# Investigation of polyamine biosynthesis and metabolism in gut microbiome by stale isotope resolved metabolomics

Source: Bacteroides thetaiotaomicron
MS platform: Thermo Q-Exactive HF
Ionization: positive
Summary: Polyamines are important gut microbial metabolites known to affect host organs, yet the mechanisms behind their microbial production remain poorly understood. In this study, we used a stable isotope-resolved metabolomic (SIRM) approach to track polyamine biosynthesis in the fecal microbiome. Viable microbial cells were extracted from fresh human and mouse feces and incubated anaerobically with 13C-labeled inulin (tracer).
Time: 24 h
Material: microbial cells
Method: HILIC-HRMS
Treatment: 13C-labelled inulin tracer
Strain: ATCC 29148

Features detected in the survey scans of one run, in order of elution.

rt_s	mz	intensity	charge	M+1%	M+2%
357	334.118	2.4e5	-	-	-
357	117.187	2.3e5	-	-	-
358	104.661	2.7e5	-	-	-
358	118.081	2.3e5	-	-	-
358	361.208	3.7e5	-	-	-
359	134.109	4.2e5	-	-	-
359	87.100	2.3e6	-	-	-
359	333.114	1.7e6	-	-	-
359	151.058	1.6e6	-	-	-
359	135.027	9.3e5	-	-	-
359	106.049	3.7e5	-	-	-
360	315.158	2.5e6	-	-	-
360	148.043	2.3e6	-	-	-
360	487.392	1.9e6	-	-	-
360	116.071	1.7e6	-	-	-
360	414.198	1.6e6	-	-	-
360	185.067	3.9e5	-	-	-
360	275.125	3.5e5	-	-	-
360	186.059	3.1e5	-	-	-
360	696.330	2.4e5	-	-	-
361	269.088	5.7e5	-	-	-
362	119.090	1.8e6	-	-	-
362	150.064	1.2e6	-	-	-
362	114.092	5.0e5	-	-	-
362	304.872	4.5e5	-	-	-
363	150.047	5.3e5	-	-	-
363	146.027	4.3e5	-	-	-
363	150.071	3.4e5	-	-	-
364	102.128	2.5e6	-	-	-
364	116.071	1.9e6	-	-	-
364	132.089	2.2e5	-	-	-
365	228.232	1.8e6	-	-	-
365	345.249	1.0e6	-	-	-
365	488.395	5.9e5	-	-	-
365	111.092	5.0e5	-	-	-
365	118.032	4.5e5	-	-	-
365	132.208	3.7e5	-	-	-
365	348.668	2.5e5	-	-	-
365	119.090	2.1e6	-	-	-
365	226.101	1.3e6	-	-	-
